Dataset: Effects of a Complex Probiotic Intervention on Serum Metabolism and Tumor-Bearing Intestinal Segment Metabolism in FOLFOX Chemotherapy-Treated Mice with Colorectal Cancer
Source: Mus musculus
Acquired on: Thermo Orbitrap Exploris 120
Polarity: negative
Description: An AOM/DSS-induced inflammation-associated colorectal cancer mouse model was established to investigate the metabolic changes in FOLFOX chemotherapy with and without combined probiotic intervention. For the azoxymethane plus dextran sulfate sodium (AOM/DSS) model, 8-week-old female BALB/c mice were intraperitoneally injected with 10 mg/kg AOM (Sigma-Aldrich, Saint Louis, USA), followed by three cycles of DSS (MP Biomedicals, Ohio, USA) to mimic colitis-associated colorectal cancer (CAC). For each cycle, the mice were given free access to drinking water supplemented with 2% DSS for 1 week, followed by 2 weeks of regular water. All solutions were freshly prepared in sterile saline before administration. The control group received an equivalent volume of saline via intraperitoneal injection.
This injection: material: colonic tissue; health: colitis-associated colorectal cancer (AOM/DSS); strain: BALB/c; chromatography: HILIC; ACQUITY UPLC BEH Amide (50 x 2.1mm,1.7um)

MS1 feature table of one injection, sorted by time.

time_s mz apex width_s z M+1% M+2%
226 353.036 6.9e5 3 - - -
226 365.057 6.5e5 4 - - -
226 506.097 6.4e5 3 - - -
226 305.134 6.4e5 5 1 12 -
226 512.110 6.1e5 3 - - -
226 528.080 5.3e5 3 - - -
226 162.030 5.2e5 16 - - -
226 534.093 4.4e5 3 - - -
226 375.017 3.6e5 3 - - -
226 468.060 3.6e5 3 - - -
226 349.089 3.3e5 3 - - -
226 743.134 3.2e5 3 - - -
226 765.117 3.0e5 3 - - -
226 288.119 2.9e5 3 - - -
226 522.071 2.9e5 3 - - -
226 234.062 2.7e5 4 - - -
226 285.011 2.6e5 3 - - -
226 490.129 2.6e5 3 - - -
226 367.055 2.6e5 3 - - -
226 381.031 2.4e5 3 - - -
226 749.147 2.4e5 3 - - -
226 550.065 2.3e5 3 - - -
226 784.146 1.9e5 3 - - -
226 759.106 1.8e5 3 - - -
226 422.039 1.8e5 3 - - -
226 286.049 1.6e5 5 - - -
227 231.022 1.9e6 5 - - -
227 250.030 1.2e6 5 1 8 -
227 160.024 1.1e6 3 - - -
227 241.011 1.1e6 3 - - -
227 237.036 6.3e5 5 - - -
227 266.004 4.3e5 5 - - -
227 256.044 4.0e5 5 - - -
227 253.004 3.3e5 3 - - -
227 332.033 3.2e5 7 - - -
227 357.006 2.7e5 3 - - -
227 307.078 1.3e6 3 - - -
227 331.042 1.2e6 5 1 10 -
227 317.038 4.1e5 3 - - -
227 492.081 3.9e5 2 - - -
227 391.048 2.6e5 3 - - -
228 323.046 1.5e6 3 - - -
228 369.066 1.4e6 3 - - -
228 321.062 1.2e6 3 1 13 -
228 345.027 7.0e5 3 - - -
228 456.083 7.0e5 2 - - -
228 247.093 6.7e5 3 - - -
228 524.086 4.6e5 2 - - -
228 329.060 4.5e5 3 - - -
228 500.048 3.9e5 3 - - -
228 339.020 3.4e5 3 - - -
228 320.066 3.4e5 3 - - -
228 114.019 3.1e5 5 - - -
228 633.085 3.0e5 3 - - -
228 494.040 2.7e5 3 - - -
228 265.067 2.6e5 3 - - -
228 361.002 2.6e5 4 - - -
228 655.067 2.4e5 2 - - -
228 389.131 2.3e5 4 - - -
228 472.058 2.2e5 3 - - -
228 484.079 2.0e5 3 - - -
228 351.042 2.0e5 3 - - -
228 385.041 1.9e5 3 - - -
228 546.068 1.9e5 2 - - -
228 231.955 1.7e5 3 - - -
229 309.030 2.0e6 5 1 8 -
229 442.068 1.7e6 3 1 15 -
229 331.012 1.2e6 5 1 8 -
229 275.020 1.2e6 3 - - -
229 303.022 1.0e6 4 - - -
229 154.012 8.4e5 8 - - -
229 214.033 7.8e5 7 - - -
229 71.014 7.3e5 5 - - -
229 464.050 7.0e5 3 - - -
229 346.986 4.9e5 6 - - -
229 270.001 4.7e5 3 - - -
229 308.991 4.7e5 3 - - -
229 458.042 4.6e5 4 - - -
229 325.005 4.6e5 6 1 27 109
229 372.026 4.5e5 5 - - -
229 458.150 3.8e5 3 - - -
229 619.069 3.7e5 3 - - -
229 486.032 3.6e5 4 - - -
229 480.024 3.5e5 4 - - -
229 274.024 2.9e5 3 - - -
229 635.042 2.8e5 3 - - -
229 394.008 2.8e5 5 - - -
229 325.113 2.8e5 3 - - -
229 641.050 2.6e5 4 - - -
229 388.108 2.5e5 3 - - -
229 313.968 2.5e5 3 - - -
229 246.042 2.3e5 4 - - -
229 597.087 2.1e5 4 - - -
229 502.006 2.0e5 4 - - -
229 72.993 1.8e5 7 - - -
229 522.031 1.7e5 3 - - -
229 356.991 1.5e6 3 - - -
229 235.991 1.0e6 5 - - -
229 214.995 1.0e6 3 - - -
229 314.964 1.0e6 3 1 12 -
229 288.033 9.0e5 5 1 14 -
229 508.014 7.6e5 3 - - -
229 529.997 6.4e5 3 - - -
229 374.977 6.4e5 3 - - -
229 203.030 5.9e5 3 - - -
229 510.012 4.3e5 3 - - -
229 531.994 4.0e5 3 - - -
229 302.044 3.7e5 3 - - -
229 300.048 3.3e5 6 1 34 -
229 376.974 3.3e5 3 - - -
229 403.193 2.9e5 3 - - -
229 279.034 2.8e5 5 - - -
229 533.992 2.4e5 3 - - -
229 523.988 1.7e5 3 - - -
229 237.987 1.6e5 4 - - -
229 553.976 1.6e5 3 - - -
230 273.037 1.2e6 3 - - -
230 565.090 3.9e5 3 1 22 -
230 300.012 2.8e5 3 - - -
230 428.057 2.2e5 8 - - -
230 164.071 1.7e5 117 - - -
230 229.997 1.5e5 8 - - -
231 236.014 2.0e6 8 1 7 -
231 251.988 7.1e5 8 1 8 -
231 318.017 6.7e5 7 1 9 -
231 238.989 3.0e5 7 - - -
231 415.992 2.2e5 7 - - -
231 349.053 2.2e5 9 - - -
231 483.077 2.0e5 5 - - -
231 413.015 1.9e5 7 - - -
231 217.007 2.0e6 8 1 5 -
231 217.991 4.7e5 7 - - -
231 160.061 3.2e5 3 - - -
231 400.020 2.1e5 7 - - -
231 428.990 1.8e5 7 - - -
232 226.048 5.8e5 3 - - -
232 300.084 5.2e5 3 - - -
232 328.057 4.9e5 9 - - -
232 333.991 3.2e5 7 - - -
232 318.058 3.0e5 5 - - -
232 373.100 2.8e5 3 - - -
232 247.970 2.3e5 8 - - -
232 214.020 2.2e5 10 - - -
233 217.082 9.1e5 3 - - -
233 386.032 3.6e5 3 - - -
233 264.108 2.7e5 3 - - -
233 244.007 2.2e5 7 - - -
233 305.022 2.1e5 11 - - -
233 146.965 1.5e6 7 - - -
233 346.055 1.1e6 5 1 11 -
233 236.004 3.9e5 8 - - -
233 223.019 2.7e5 10 - - -
233 143.991 2.4e5 8 - - -
234 534.095 1.3e6 3 - - -
234 198.017 1.1e6 3 - - -
234 219.999 3.3e5 3 - - -
234 353.035 2.1e5 3 - - -
234 211.012 1.7e5 3 - - -
234 240.870 1.7e5 5 - - -
235 233.077 1.8e6 3 1 10 -
235 308.055 9.5e5 3 - - -
235 243.098 4.2e5 2 - - -
235 283.028 1.7e5 10 - - -
235 274.104 9.5e5 3 - - -
235 171.006 8.4e5 4 - - -
235 203.067 8.2e5 5 1 9 -
235 413.057 5.7e5 3 - - -
235 539.065 5.3e5 3 - - -
235 295.993 5.1e5 3 - - -
235 517.082 4.4e5 2 - - -
235 302.001 4.3e5 4 - - -
235 362.022 4.2e5 3 - - -
235 272.088 4.1e5 5 - - -
235 435.039 3.8e5 3 - - -
235 343.015 3.7e5 3 - - -
235 561.047 2.9e5 2 - - -
235 377.997 2.8e5 3 - - -
235 364.997 2.5e5 3 - - -
235 283.104 2.2e5 5 - - -
235 444.026 2.1e5 3 - - -
235 451.013 2.0e5 3 - - -
235 255.059 1.9e5 3 - - -
235 457.021 1.8e5 3 - - -
235 317.975 1.8e5 4 - - -
235 370.014 1.6e5 3 - - -
236 219.061 9.7e5 3 - - -
236 202.035 5.6e5 3 - - -
236 226.996 5.0e5 5 - - -
236 580.131 2.6e5 3 - - -
236 602.113 1.8e5 3 - - -
236 239.114 1.5e5 3 - - -
237 353.076 2.2e6 3 1 11 -
237 421.027 1.7e6 3 1 13 -
237 254.014 1.6e6 7 - - -
237 307.114 1.1e6 3 - - -
237 343.068 9.3e5 4 1 10 -
237 260.088 8.6e5 3 1 9 -
237 320.055 5.6e5 3 1 14 -
237 323.027 4.5e5 4 - - -
237 235.953 4.0e5 7 - - -
237 437.001 3.9e5 3 1 21 -
237 375.058 3.6e5 3 - - -
237 226.011 2.9e5 3 - - -
237 560.139 2.2e5 3 - - -
237 359.042 2.1e5 3 - - -
237 244.022 1.9e5 3 - - -
237 370.109 1.6e5 3 - - -
237 201.025 9.7e5 14 1 11 -
237 257.006 7.6e5 4 - - -
237 217.002 5.8e5 11 1 7 -
237 425.071 2.1e5 3 - - -
237 132.995 2.0e5 6 - - -
238 288.949 1.1e6 3 - - -
238 210.972 7.2e5 6 - - -
238 194.905 7.0e5 6 - - -
238 270.938 3.8e5 3 - - -
238 331.043 3.2e5 3 - - -
238 282.974 2.5e5 4 - - -
238 367.018 2.3e5 3 - - -
238 385.029 1.7e5 3 - - -
239 419.053 6.1e5 3 - - -
239 356.004 2.4e5 4 - - -
239 130.014 1.9e5 7 - - -
239 451.043 1.7e5 3 - - -
239 176.933 4.5e5 5 - - -
240 97.959 1.8e6 4 - - -
240 236.883 1.3e6 4 - - -
240 79.957 1.0e6 3 - - -
240 156.926 5.9e5 4 - - -
240 635.061 5.3e5 3 1 29 -
240 198.918 4.9e5 4 - - -
240 505.854 4.3e5 3 - - -
240 294.889 4.1e5 4 - - -
240 175.936 4.1e5 4 - - -
240 620.848 3.7e5 3 - - -
240 810.364 3.5e5 3 - - -
240 537.095 3.5e5 4 1 17 -
240 860.348 3.1e5 3 - - -
240 178.912 2.5e5 4 - - -
240 1116.220 2.2e5 4 - - -
240 276.875 2.2e5 4 - - -
240 196.910 1.9e5 4 - - -
240 330.891 1.7e5 6 - - -
240 197.921 1.7e5 4 - - -
240 238.879 1.6e5 5 - - -
241 661.088 1.9e6 3 - - -
241 563.121 1.4e6 4 1 26 11
241 254.893 9.5e5 4 - - -
241 198.927 3.4e5 4 - - -
241 390.860 3.0e5 3 - - -
241 138.970 2.2e5 6 - - -
242 259.838 9.9e5 4 - - -
242 218.904 8.5e5 6 - - -
242 314.863 7.7e5 5 1 14 29
242 330.839 4.8e5 5 - - -
242 759.055 4.5e5 3 - - -
242 412.843 4.4e5 4 - - -
242 179.882 2.9e5 4 - - -
242 316.871 2.7e5 4 - - -
242 281.057 2.6e5 3 - - -
242 428.817 2.5e5 4 - - -
242 220.938 2.2e5 5 - - -
242 232.882 1.8e6 6 - - -
242 352.831 1.6e6 3 - - -
242 456.806 1.2e6 3 - - -
242 472.780 1.0e6 3 - - -
242 434.826 8.0e5 3 - - -
242 450.799 7.5e5 3 - - -
242 196.885 5.9e5 3 - - -
242 338.852 5.1e5 3 - - -
242 592.729 3.8e5 3 - - -
242 606.072 3.5e5 3 - - -
242 576.756 3.4e5 3 - - -
242 354.827 3.0e5 3 - - -
242 570.746 3.0e5 2 - - -
242 434.810 2.1e5 3 - - -
242 548.764 1.7e5 2 - - -
242 452.796 1.7e5 4 - - -
242 218.913 1.6e5 4 - - -
242 436.823 1.6e5 2 - - -
243 252.914 1.4e6 7 1 20 10
243 224.980 4.9e5 2 - - -
243 238.890 4.8e5 2 - - -
243 158.993 4.6e5 10 - - -
243 118.941 3.5e5 3 - - -
243 123.902 3.3e5 56 - - -
243 178.962 3.1e5 4 - - -
243 488.754 2.7e5 3 - - -
243 218.944 2.4e5 3 - - -
243 178.950 1.6e5 4 - - -
244 251.957 1.2e6 3 - - -
244 288.986 5.7e5 3 - - -
244 200.944 5.1e5 5 - - -
244 226.995 5.1e5 3 - - -
244 404.044 3.8e5 8 - - -
244 354.973 3.7e5 3 - - -
244 324.962 3.4e5 3 - - -
244 181.937 2.2e5 6 - - -
244 251.979 2.0e5 3 - - -
244 260.872 1.9e5 3 - - -
244 402.027 1.8e5 3 - - -
244 282.947 1.7e5 6 - - -
244 453.007 1.9e6 3 - - -
244 85.029 1.9e6 3 1 4 -
244 111.008 1.4e6 3 1 5 -
244 432.983 1.0e6 2 - - -
244 290.966 8.0e5 2 - - -
244 153.990 7.5e5 3 - - -
244 337.033 7.1e5 3 - - -
244 550.974 7.0e5 3 - - -
244 444.021 6.3e5 3 - - -
244 313.003 6.1e5 7 - - -
244 468.980 6.0e5 3 - - -
244 384.983 4.2e5 3 - - -
244 474.989 4.1e5 3 - - -
244 196.894 3.8e5 3 - - -
244 257.006 3.5e5 12 - - -
244 572.957 3.4e5 2 - - -
244 116.928 3.2e5 24 - - -
244 103.003 3.1e5 41 - - -
244 210.910 3.0e5 3 - - -
244 330.969 2.8e5 3 - - -
244 315.011 2.7e5 5 - - -
244 312.854 2.6e5 4 - - -
244 177.003 2.5e5 5 - - -
244 310.853 2.1e5 4 - - -
244 309.855 2.1e5 3 - - -
244 437.031 2.0e5 3 - - -
244 288.887 1.9e5 3 - - -
244 243.985 1.8e5 3 - - -
244 306.856 1.6e5 3 - - -
244 314.857 1.6e5 3 - - -
244 359.053 1.5e5 3 - - -
245 415.061 2.1e6 3 1 10 -
245 78.959 1.5e6 7 - - -
245 338.987 1.1e6 3 - - -
245 268.915 8.1e5 3 - - -
245 497.064 4.5e5 3 - - -
245 115.003 4.1e5 21 - - -
245 418.036 3.8e5 3 - - -
245 268.973 3.3e5 4 - - -
245 361.016 2.7e5 3 - - -
245 460.084 2.6e5 3 - - -
245 323.988 2.6e5 3 - - -
245 563.076 2.5e5 3 - - -
245 240.975 2.5e5 3 - - -
245 290.098 2.5e5 3 - - -
245 680.120 2.3e5 3 - - -
245 467.032 2.3e5 3 - - -
245 303.011 2.2e5 3 - - -
245 398.954 2.1e5 2 - - -
245 340.948 1.6e5 3 - - -
245 280.982 1.6e5 3 - - -
246 346.054 1.8e6 5 1 11 -
246 258.985 1.3e6 4 - - -
246 287.016 6.9e5 5 - - -
246 261.001 6.4e5 5 - - -
246 274.056 6.3e5 3 - - -
246 341.003 4.7e5 3 - - -
246 298.032 3.9e5 3 - - -
246 305.044 2.7e5 19 - - -
246 246.967 2.4e5 5 - - -
246 420.009 2.2e5 5 - - -
246 428.058 2.1e5 5 - - -
246 314.964 2.0e5 7 - - -
246 288.939 1.8e5 5 - - -
246 270.930 1.8e5 3 - - -
246 242.990 1.5e5 3 - - -
246 171.006 2.0e6 5 1 4 -
246 322.043 1.8e6 5 1 9 -
246 301.032 9.0e5 5 - - -
246 613.138 7.3e5 3 - - -
246 487.095 7.2e5 3 - - -
246 399.009 3.0e5 5 - - -
246 334.124 2.5e5 7 - - -
246 290.954 1.6e5 5 - - -
247 154.975 2.0e6 3 - - -
247 132.030 1.3e6 16 1 4 -
247 319.042 1.3e6 4 1 9 -
247 253.008 1.7e5 4 - - -
248 588.104 5.4e5 3 1 22 -
248 326.978 4.5e5 7 - - -
248 303.082 4.1e5 3 - - -
248 282.557 3.4e5 3 - - -
248 273.145 2.6e5 7 - - -
248 216.135 2.3e5 4 - - -
248 664.089 2.3e5 3 - - -
248 401.024 1.7e5 5 - - -
248 306.075 1.1e6 23 1 12 5
248 319.006 3.6e5 6 - - -
248 225.062 2.4e5 3 - - -
248 348.959 2.3e5 5 - - -
248 210.991 2.3e5 3 - - -
248 459.030 2.2e5 5 - - -
248 306.988 1.5e5 5 - - -
249 298.069 1.7e6 3 1 12 -
249 242.006 1.5e6 3 - - -
249 138.980 1.4e6 6 - - -
249 165.019 7.7e5 73 - - -
249 291.082 5.2e5 3 - - -
